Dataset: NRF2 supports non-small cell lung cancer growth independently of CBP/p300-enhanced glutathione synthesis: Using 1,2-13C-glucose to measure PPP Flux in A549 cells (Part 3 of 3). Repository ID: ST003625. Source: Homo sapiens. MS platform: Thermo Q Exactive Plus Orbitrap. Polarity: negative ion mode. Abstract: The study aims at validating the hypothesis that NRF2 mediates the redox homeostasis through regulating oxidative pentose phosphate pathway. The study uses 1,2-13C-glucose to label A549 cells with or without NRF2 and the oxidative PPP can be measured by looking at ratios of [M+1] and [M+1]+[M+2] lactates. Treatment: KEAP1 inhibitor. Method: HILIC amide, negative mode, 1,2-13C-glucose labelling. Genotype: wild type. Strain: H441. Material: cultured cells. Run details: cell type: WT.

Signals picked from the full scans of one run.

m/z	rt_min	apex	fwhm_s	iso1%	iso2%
523.001	4.29	3.1e6	11	20	-
305.009	4.29	1.6e6	3	-	-
798.045	4.29	1.3e6	13	-	-
198.049	4.29	9.3e5	2	-	-
70.450	4.29	4.5e5	3	-	-
469.057	4.29	7.2e5	3	-	-
469.354	4.29	6.4e5	8	-	-
116.971	4.30	1.4e6	12	-	-
550.610	4.30	3.6e5	1	-	-
196.058	4.30	3.5e5	5	-	-
716.042	4.30	4.8e6	13	-	-
375.015	4.30	1.2e6	15	-	-
457.018	4.30	1.2e6	13	-	-
551.448	4.30	4.8e5	4	-	-
118.968	4.30	4.5e5	8	-	-
225.024	4.30	2.1e6	19	-	-
210.007	4.30	1.3e6	15	-	-
280.979	4.31	6.8e5	6	-	-
117.258	4.31	4.8e5	18	-	-
166.995	4.31	4.4e6	2	8	-
495.009	4.31	2.2e6	2	-	-
783.026	4.31	1.7e6	10	-	-
156.990	4.31	6.0e5	2	-	-
234.983	4.31	5.3e5	2	-	-
248.999	4.32	4.2e6	2	-	-
413.005	4.32	3.1e6	2	-	-
331.002	4.32	2.9e6	2	-	-
145.013	4.32	2.1e6	2	-	-
577.012	4.32	1.9e6	2	-	-
717.044	4.32	1.5e6	12	-	-
101.023	4.32	1.4e6	3	-	-
659.015	4.32	1.2e6	2	-	-
79.450	4.32	1.0e6	2	-	-
126.953	4.32	7.8e5	3	-	-
316.987	4.32	5.5e5	2	-	-
741.018	4.32	6.9e5	3	-	-
444.985	4.32	5.1e5	5	-	-
398.990	4.32	4.5e5	2	-	-
70.338	4.33	2.6e6	17	-	-
386.778	4.33	1.2e6	4	-	-
554.040	4.33	8.8e5	4	-	-
222.912	4.33	8.5e5	9	-	-
70.337	4.33	7.7e5	18	-	-
68.781	4.33	6.6e5	5	-	-
251.006	4.33	5.1e5	2	-	-
135.029	4.33	1.8e6	6	-	-
304.851	4.33	1.3e6	8	-	-
61.226	4.33	1.3e6	15	-	-
169.002	4.33	6.2e5	2	-	-
635.041	4.33	2.6e6	17	-	-
468.699	4.33	7.3e5	5	-	-
144.024	4.33	4.0e5	4	-	-
77.893	4.33	3.6e5	12	-	-
117.018	4.34	1.0e6	2	-	-
303.007	4.34	6.0e5	2	-	-
370.011	4.34	4.5e5	5	-	-
288.008	4.34	4.5e5	2	-	-
141.071	4.34	4.0e6	2	-	-
387.279	4.34	7.0e5	2	-	-
305.005	4.35	1.8e6	19	-	-
112.050	4.35	4.4e5	21	-	-
364.060	4.35	2.7e6	3	-	-
282.057	4.35	1.8e6	4	-	-
129.004	4.35	1.1e6	10	-	-
61.338	4.35	8.0e5	3	-	-
127.005	4.35	7.0e5	3	-	-
692.072	4.35	5.6e5	2	-	-
221.004	4.35	5.3e5	2	-	-
118.050	4.36	4.4e6	4	-	-
446.063	4.36	1.8e6	4	-	-
249.977	4.36	3.6e5	2	-	-
528.066	4.36	1.4e6	3	-	-
143.023	4.36	7.0e5	13	-	-
387.000	4.37	1.7e6	18	-	-
305.009	4.37	1.6e6	3	-	-
879.045	4.37	1.3e6	8	-	-
539.022	4.37	1.1e6	16	-	-
186.038	4.37	7.7e5	5	-	-
158.938	4.37	7.7e5	12	-	-
61.338	4.37	7.2e5	7	-	-
610.069	4.37	6.9e5	3	-	-
636.043	4.37	5.5e5	7	-	-
111.019	4.37	4.2e5	2	-	-
468.995	4.37	1.2e6	18	-	-
468.703	4.37	6.4e5	4	-	-
141.965	4.37	3.5e5	7	-	-
553.037	4.38	4.3e6	17	-	-
292.011	4.38	4.3e6	18	-	-
469.064	4.38	1.2e6	17	-	-
386.781	4.38	1.1e6	4	-	-
201.057	4.38	7.4e5	5	-	-
68.781	4.38	6.2e5	4	-	-
470.050	4.38	4.9e5	2	-	-
662.062	4.38	2.3e6	2	-	-
387.053	4.38	1.6e6	18	-	-
166.043	4.38	1.0e6	8	-	-
472.037	4.38	8.5e5	12	-	-
580.059	4.38	3.5e6	2	16	-
252.046	4.38	3.3e6	2	-	-
141.028	4.38	1.3e6	3	-	-
141.005	4.38	1.2e6	4	-	-
141.001	4.38	8.5e5	7	-	-
168.988	4.38	4.9e5	3	-	-
141.023	4.39	2.6e6	25	-	-
744.066	4.39	1.0e6	2	-	-
156.990	4.39	4.1e5	2	-	-
179.055	4.39	3.6e5	7	-	-
730.050	4.39	1.7e6	3	-	-
687.007	4.39	9.8e5	13	-	-
238.031	4.40	2.8e6	2	-	-
165.040	4.40	9.3e5	8	-	-
142.242	4.40	4.3e5	3	-	-
248.980	4.40	4.1e5	3	-	-
566.043	4.40	4.9e6	3	14	-
74.023	4.40	4.7e6	3	-	-
648.047	4.40	3.5e6	2	21	-
115.003	4.40	1.2e6	2	-	-
382.995	4.40	1.1e6	1	-	-
197.006	4.41	1.1e6	2	-	-
306.019	4.41	9.9e5	2	-	-
218.988	4.41	6.8e5	2	-	-
288.008	4.41	5.9e5	4	-	-
68.781	4.41	5.3e5	2	-	-
70.450	4.41	4.6e5	2	-	-
109.985	4.41	4.1e5	7	-	-
348.065	4.41	1.3e6	2	-	-
300.992	4.41	1.1e6	2	-	-
512.071	4.41	1.0e6	2	-	-
594.075	4.41	7.3e5	2	-	-
96.757	4.41	7.2e5	18	-	-
307.028	4.41	4.7e6	19	11	-
184.058	4.41	2.7e6	2	-	-
102.055	4.41	1.8e6	3	-	-
430.068	4.41	1.5e6	2	-	-
387.006	4.41	1.4e6	8	-	-
469.001	4.41	9.1e5	5	-	-
266.062	4.41	8.9e5	2	-	-
390.034	4.41	8.2e5	10	-	-
76.256	4.41	7.6e5	19	-	-
249.976	4.41	4.2e5	2	-	-
387.273	4.42	1.0e6	5	-	-
141.027	4.42	9.4e5	7	-	-
119.034	4.42	4.2e5	2	-	-
114.935	4.42	4.2e5	5	-	-
116.933	4.42	4.1e5	2	-	-
294.983	4.42	4.0e5	7	-	-
227.201	4.42	3.7e5	3	-	-
469.357	4.43	5.8e5	5	-	-
82.002	4.44	7.9e5	12	-	-
305.000	4.44	7.5e5	3	-	-
127.005	4.44	5.3e5	4	-	-
95.980	4.44	4.7e5	6	-	-
173.033	4.44	4.3e5	5	-	-
551.449	4.44	3.5e5	2	-	-
116.971	4.45	1.1e6	7	-	-
281.249	4.45	4.8e5	13	-	-
144.024	4.45	4.7e5	8	-	-
112.050	4.45	5.4e5	7	-	-
142.241	4.45	3.6e5	3	-	-
239.077	4.45	5.0e5	5	-	-
94.979	4.45	4.0e5	3	-	-
212.054	4.45	3.3e5	2	-	-
90.046	4.46	7.6e5	8	-	-
548.110	4.46	1.6e6	2	-	-
304.851	4.46	1.1e6	7	-	-
152.995	4.46	8.9e5	2	-	-
223.031	4.46	7.9e5	2	-	-
79.450	4.46	7.0e5	1	-	-
468.701	4.46	5.8e5	7	-	-
62.459	4.46	4.2e5	1	-	-
302.101	4.47	3.4e6	2	-	-
384.104	4.47	2.1e6	2	-	-
466.107	4.47	1.7e6	2	-	-
305.042	4.47	1.5e6	3	-	-
630.114	4.47	1.1e6	2	-	-
386.781	4.47	9.7e5	6	-	-
544.112	4.47	7.8e5	2	-	-
712.117	4.47	7.3e5	2	-	-
550.615	4.47	3.1e5	3	-	-
726.133	4.47	3.0e6	2	21	-
196.058	4.47	5.4e5	5	-	-
462.109	4.48	1.4e6	3	-	-
808.136	4.48	1.2e6	2	-	-
284.087	4.48	5.9e5	2	-	-
324.083	4.48	3.7e5	2	-	-
380.106	4.48	2.0e6	2	-	-
145.061	4.48	5.1e6	3	8	-
309.068	4.48	1.4e6	2	-	-
391.072	4.48	1.3e6	3	-	-
99.005	4.48	8.9e5	7	-	-
126.954	4.48	6.9e5	6	-	-
288.008	4.48	4.7e5	3	-	-
473.074	4.49	1.1e6	3	-	-
222.912	4.49	6.8e5	8	-	-
879.045	4.50	7.8e5	3	-	-
555.077	4.50	7.5e5	3	-	-
119.034	4.50	6.0e5	4	-	-
95.980	4.50	4.2e5	5	-	-
195.050	4.50	2.8e6	3	-	-
73.028	4.50	4.3e5	12	-	-
61.227	4.51	3.9e6	3	-	-
61.338	4.51	5.9e5	5	-	-
353.040	4.51	5.6e5	2	-	-
649.010	4.51	5.0e5	3	-	-
127.050	4.51	3.4e5	3	-	-
155.031	4.51	3.1e5	2	-	-
196.054	4.51	1.1e6	3	-	-
469.001	4.51	7.6e5	2	-	-
79.450	4.51	7.4e5	4	-	-
249.055	4.51	7.3e5	2	-	-
253.050	4.51	6.1e5	2	-	-
386.993	4.51	5.8e5	4	-	-
275.032	4.51	4.6e5	1	-	-
172.957	4.51	3.3e5	3	-	-
279.061	4.52	9.6e5	3	-	-
271.037	4.52	6.1e5	2	-	-
179.037	4.52	5.8e5	6	-	-
156.990	4.52	5.5e5	9	-	-
127.005	4.52	6.4e5	2	-	-
217.032	4.52	3.8e5	2	-	-
158.938	4.52	3.6e5	2	-	-
104.034	4.52	4.7e6	2	-	-
223.128	4.52	6.7e5	6	-	-
127.047	4.52	6.2e5	7	-	-
387.275	4.53	8.5e5	6	-	-
172.022	4.53	6.5e5	3	-	-
280.979	4.53	4.3e5	5	-	-
268.041	4.53	1.6e6	2	-	-
305.197	4.53	1.0e6	6	-	-
68.781	4.53	3.2e5	2	-	-
377.055	4.54	2.5e6	3	-	-
113.034	4.54	9.6e5	1	-	-
469.360	4.54	4.4e5	6	-	-
199.033	4.54	1.0e6	4	-	-
281.037	4.54	3.3e5	2	-	-
542.061	4.55	4.2e6	2	-	-
295.052	4.55	2.7e6	3	-	-
624.064	4.55	2.3e6	2	-	-
459.059	4.55	2.2e6	2	-	-
446.043	4.55	1.1e6	2	-	-
706.068	4.55	9.7e5	2	-	-
364.039	4.55	9.2e5	2	-	-
400.036	4.55	6.7e5	1	-	-
760.056	4.55	1.5e6	4	-	-
664.038	4.55	1.2e6	3	-	-
528.046	4.55	7.8e5	2	-	-
78.958	4.55	6.1e5	3	-	-
587.079	4.55	6.7e5	2	-	-
148.051	4.56	1.9e6	1	-	-
659.560	4.56	1.0e6	1	-	-
543.115	4.56	7.9e5	1	-	-
669.082	4.56	7.0e5	2	-	-
114.018	4.56	4.9e5	4	-	-
500.031	4.56	5.1e6	3	19	-
582.035	4.56	2.5e6	3	26	-
282.036	4.56	1.5e6	3	-	-
536.556	4.56	7.9e5	1	-	-
66.229	4.56	7.7e5	3	-	-
723.070	4.56	7.7e5	2	-	-
482.094	4.56	7.2e5	2	-	-
372.022	4.56	6.4e5	3	-	-
700.562	4.56	5.7e5	2	-	-
410.327	4.56	5.4e5	2	-	-
132.049	4.56	5.0e5	3	-	-
145.061	4.56	3.4e5	1	-	-
701.089	4.57	4.1e6	2	31	18
492.065	4.57	3.4e6	2	17	-
272.089	4.57	3.0e6	2	-	-
657.125	4.57	2.3e6	2	35	19
635.143	4.57	2.3e6	2	23	-
565.096	4.57	1.5e6	2	-	-
618.558	4.57	1.0e6	2	-	-
310.090	4.57	9.4e5	2	-	-
783.091	4.57	7.9e5	2	-	-
310.079	4.57	7.3e5	2	-	-
316.053	4.57	7.2e5	2	-	-
82.015	4.57	6.8e5	2	-	-
577.557	4.57	6.7e5	1	-	-
409.790	4.57	6.1e5	2	-	-
525.565	4.57	5.9e5	1	-	-
76.519	4.57	5.7e5	2	-	-
354.053	4.57	5.1e5	1	-	-
102.516	4.57	4.5e5	2	-	-
386.017	4.57	4.2e5	1	-	-
160.006	4.57	4.0e5	2	-	-
366.014	4.57	4.0e5	2	-	-
350.250	4.57	3.9e5	2	-	-
541.058	4.57	5.1e6	2	-	-
304.053	4.57	1.7e6	2	-	-
543.065	4.57	1.1e6	2	-	-
288.066	4.57	8.8e5	2	-	-
478.049	4.57	7.6e5	3	-	-
625.067	4.57	7.5e5	2	-	-
130.041	4.57	6.7e5	2	-	-
181.988	4.57	6.2e5	3	-	-
486.016	4.57	4.5e5	2	-	-
443.054	4.57	3.9e5	1	-	-
66.228	4.57	3.8e5	3	-	-
102.055	4.58	4.5e6	2	15	-
497.094	4.58	3.5e6	2	21	25
623.061	4.58	3.4e6	2	-	-
359.045	4.58	2.6e6	2	23	-
315.081	4.58	1.8e6	2	-	-
441.048	4.58	1.6e6	2	-	-
523.051	4.58	8.9e5	2	-	-
361.052	4.58	8.1e5	1	-	-
621.072	4.58	7.3e5	1	-	-
238.022	4.58	4.7e5	2	-	-
98.024	4.58	3.7e5	3	-	-
236.015	4.58	3.2e6	2	-	-
337.063	4.58	1.1e6	2	-	-
150.058	4.58	7.0e5	2	-	-
400.021	4.59	2.2e6	2	-	-
318.018	4.59	2.1e6	2	-	-
705.064	4.59	1.5e6	2	-	-
564.028	4.59	1.0e6	2	-	-
680.058	4.59	7.6e5	2	-	-
605.054	4.59	6.6e5	1	-	-
660.047	4.59	2.7e6	2	19	18
482.024	4.59	1.5e6	2	-	-
646.031	4.59	6.5e5	2	-	-
256.091	4.59	3.5e5	2	-	-
118.968	4.59	3.3e5	2	-	-
236.065	4.59	4.7e5	3	-	-
79.449	4.59	2.9e5	3	-	-
523.001	4.60	1.2e6	4	-	-
742.049	4.60	1.0e6	2	-	-
141.003	4.60	9.5e5	3	-	-
308.031	4.60	5.3e5	2	-	-
155.032	4.60	3.4e5	5	-	-
70.338	4.60	1.2e6	2	-	-
194.988	4.60	5.9e5	4	-	-
124.000	4.61	4.0e6	3	-	-
387.052	4.61	1.1e6	4	-	-
304.851	4.61	9.8e5	5	-	-
879.044	4.61	6.2e5	3	-	-
293.012	4.61	6.1e5	3	-	-
96.008	4.61	3.5e5	2	-	-
125.023	4.61	2.5e6	2	-	-
620.023	4.61	1.1e6	3	-	-
99.007	4.61	1.0e6	3	-	-
386.780	4.61	6.8e5	5	-	-
359.120	4.61	6.4e5	2	-	-
113.023	4.61	5.4e5	2	-	-
222.061	4.62	3.0e6	3	-	-
222.912	4.62	6.3e5	5	-	-
79.450	4.62	6.1e5	3	-	-
87.007	4.62	3.1e6	3	-	-
70.338	4.62	1.2e6	1	-	-
387.000	4.62	1.1e6	5	-	-
159.029	4.62	7.7e5	3	-	-
389.031	4.62	4.0e6	5	10	-
701.023	4.62	2.9e6	3	-	-
141.005	4.62	9.4e5	5	-	-
605.004	4.62	8.5e5	4	-	-
567.006	4.62	7.3e5	3	-	-
95.980	4.62	4.7e5	3	-	-
127.047	4.62	4.6e5	4	-	-
321.080	4.62	4.3e5	2	-	-
468.701	4.62	4.2e5	4	-	-
119.034	4.62	3.7e5	5	-	-
469.364	4.62	3.3e5	2	-	-
177.040	4.62	3.3e5	2	-	-
141.071	4.63	4.0e6	3	-	-
61.227	4.63	2.9e6	4	-	-
797.042	4.63	2.9e6	3	26	-
440.998	4.63	1.5e6	4	-	-
783.026	4.63	8.1e5	3	-	-
141.028	4.63	7.8e5	2	-	-
305.199	4.63	6.2e5	4	-	-
127.005	4.63	5.5e5	2	-	-
387.278	4.63	5.0e5	3	-	-
223.129	4.63	4.4e5	3	-	-
61.338	4.63	4.4e5	3	-	-
109.985	4.63	4.0e5	2	-	-
305.005	4.63	1.1e6	2	-	-
70.450	4.63	3.3e5	2	-	-
403.000	4.64	1.1e6	2	-	-
144.023	4.64	4.6e5	2	-	-
236.015	4.64	3.9e6	2	-	-
371.052	4.64	3.6e6	1	-	-
289.049	4.64	3.3e6	1	-	-
453.056	4.64	2.5e6	1	-	-
318.018	4.64	1.8e6	2	-	-
535.059	4.64	1.8e6	1	-	-
400.021	4.64	1.6e6	2	-	-
617.062	4.64	1.0e6	1	-	-
134.036	4.64	7.4e5	1	-	-
485.003	4.64	7.4e5	4	-	-
154.011	4.64	7.3e5	1	-	-
142.022	4.64	6.9e5	3	-	-
111.026	4.64	5.6e5	2	-	-
124.041	4.64	5.5e5	2	-	-
528.967	4.65	4.5e6	1	-	-
610.970	4.65	2.5e6	1	-	-
207.046	4.65	1.8e6	1	-	-
357.037	4.65	6.9e5	1	-	-
424.899	4.65	5.0e6	1	-	-
200.954	4.65	4.5e6	1	-	-
268.942	4.65	4.3e6	1	-	-
